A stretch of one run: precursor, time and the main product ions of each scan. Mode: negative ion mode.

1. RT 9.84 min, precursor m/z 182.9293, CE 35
big peaks, 25-100%: m/z 61.9872, 78.9177, 80.9156, 182.9295

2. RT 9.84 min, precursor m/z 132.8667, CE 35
big peaks, 25-100%: m/z 132.8668
small peaks, 0-5%: m/z 65.0133, 74.9895, 91.0289, 93.0002, 106.0399

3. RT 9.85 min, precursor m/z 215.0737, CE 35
big peaks, 25-100%: m/z 78.9177, 215.0737
mid-size peaks, 5-25%: m/z 65.9570, 66.9649, 80.9156, 134.8644, 136.8619, 144.0081, 147.0999, 149.1156
small peaks, 0-5%: m/z 92.0493, 93.0528, 138.0386, 139.0420, 142.9966, 143.9998, 155.0012, 159.0109

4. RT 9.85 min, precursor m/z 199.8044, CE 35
big peaks, 25-100%: m/z 162.8384, 164.8354, 199.8046
mid-size peaks, 5-25%: m/z 78.9177

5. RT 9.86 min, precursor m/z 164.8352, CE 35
big peaks, 25-100%: m/z 164.8354
mid-size peaks, 5-25%: m/z 121.0284
small peaks, 0-5%: m/z 61.9872, 80.9156, 82.0398, 149.0087

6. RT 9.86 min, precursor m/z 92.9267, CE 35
big peaks, 25-100%: m/z 92.9268
mid-size peaks, 5-25%: m/z 65.0133, 73.0104
small peaks, 0-5%: m/z 62.0380, 65.0385, 65.9974, 66.0086, 66.0168, 66.0337, 74.9896

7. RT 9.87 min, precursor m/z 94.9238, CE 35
big peaks, 25-100%: m/z 76.9688

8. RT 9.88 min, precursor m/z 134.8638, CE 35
big peaks, 25-100%: m/z 134.8643
small peaks, 0-5%: m/z 99.9245

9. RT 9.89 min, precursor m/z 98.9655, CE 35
big peaks, 25-100%: m/z 60.9919, 72.8827, 81.0330

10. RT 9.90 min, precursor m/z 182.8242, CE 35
big peaks, 25-100%: m/z 61.9871, 78.9177, 80.9156, 182.8243

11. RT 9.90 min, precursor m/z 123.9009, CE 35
big peaks, 25-100%: m/z 123.9010
mid-size peaks, 5-25%: m/z 82.0398
small peaks, 0-5%: m/z 52.9545, 54.9906, 69.9701, 82.0286, 93.0663

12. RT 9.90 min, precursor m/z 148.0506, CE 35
big peaks, 25-100%: m/z 92.0494, 106.0400, 146.0966, 148.0508
mid-size peaks, 5-25%: m/z 65.0134, 65.9974, 109.0803

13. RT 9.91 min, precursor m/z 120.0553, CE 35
big peaks, 25-100%: m/z 61.9872, 120.0556
small peaks, 0-5%: m/z 65.0133, 77.0385, 77.0920, 79.0290, 105.0320

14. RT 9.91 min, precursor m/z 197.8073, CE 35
big peaks, 25-100%: m/z 160.8413, 162.8383, 197.8075

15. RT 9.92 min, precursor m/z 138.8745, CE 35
big peaks, 25-100%: m/z 78.9177, 80.9156, 138.8743

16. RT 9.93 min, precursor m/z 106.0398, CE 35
big peaks, 25-100%: m/z 106.0399
mid-size peaks, 5-25%: m/z 64.0181, 65.0133
small peaks, 0-5%: m/z 59.9954

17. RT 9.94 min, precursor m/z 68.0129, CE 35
big peaks, 25-100%: m/z 50.0024, 68.0130
small peaks, 0-5%: m/z 65.9974

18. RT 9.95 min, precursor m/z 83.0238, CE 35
big peaks, 25-100%: m/z 83.0239
small peaks, 0-5%: m/z 66.9580, 68.0005, 70.0789, 70.0926, 71.0475

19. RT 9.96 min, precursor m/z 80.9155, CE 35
big peaks, 25-100%: m/z 80.9156

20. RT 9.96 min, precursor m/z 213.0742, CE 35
big peaks, 25-100%: m/z 213.0780
mid-size peaks, 5-25%: m/z 63.9612, 64.9690, 147.0999, 149.1156
small peaks, 0-5%: m/z 65.9685, 66.9649, 92.0494, 93.0527, 132.8669, 136.0428, 137.0464, 141.0006, 142.0042, 146.0966, 148.1124, 156.0115, 157.0153

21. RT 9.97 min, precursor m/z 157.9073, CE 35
big peaks, 25-100%: m/z 61.9871, 157.9074
mid-size peaks, 5-25%: m/z 78.9177, 92.0493

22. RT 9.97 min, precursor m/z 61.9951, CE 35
big peaks, 25-100%: m/z 61.9872
mid-size peaks, 5-25%: m/z 61.9952

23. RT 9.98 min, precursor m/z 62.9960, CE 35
big peaks, 25-100%: m/z 62.9962

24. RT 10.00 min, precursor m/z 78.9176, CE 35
big peaks, 25-100%: m/z 78.9177

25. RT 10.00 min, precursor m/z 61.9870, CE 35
big peaks, 25-100%: m/z 61.9872
mid-size peaks, 5-25%: m/z 61.9952

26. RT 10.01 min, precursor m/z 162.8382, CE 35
big peaks, 25-100%: m/z 162.8383
mid-size peaks, 5-25%: m/z 80.9156
small peaks, 0-5%: m/z 121.0508

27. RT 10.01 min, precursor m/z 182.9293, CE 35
big peaks, 25-100%: m/z 61.9872, 78.9177, 80.9156, 182.9294

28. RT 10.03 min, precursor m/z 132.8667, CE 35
big peaks, 25-100%: m/z 132.8668
small peaks, 0-5%: m/z 74.9895, 91.0290, 93.0002

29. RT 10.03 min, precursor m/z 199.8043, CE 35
big peaks, 25-100%: m/z 162.8383, 164.8353, 199.8045
small peaks, 0-5%: m/z 78.9177

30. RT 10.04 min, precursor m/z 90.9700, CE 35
big peaks, 25-100%: m/z 74.9896, 90.9701
mid-size peaks, 5-25%: m/z 50.0024
small peaks, 0-5%: m/z 59.0126, 59.9661, 64.0180, 65.0133, 75.9609, 79.9343, 79.9583

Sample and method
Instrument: Q Exactive
Dose: 90 nM
Treatment: 13C7,15N-labelled homarine
Time: 24 hours
Setting: Puget Sound seawater, 8 m depth, summer
Latitude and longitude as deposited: 48.15 N, 123.01 W
Material: marine particulate matter on filter
Method: HILIC negative mode DDA
Study: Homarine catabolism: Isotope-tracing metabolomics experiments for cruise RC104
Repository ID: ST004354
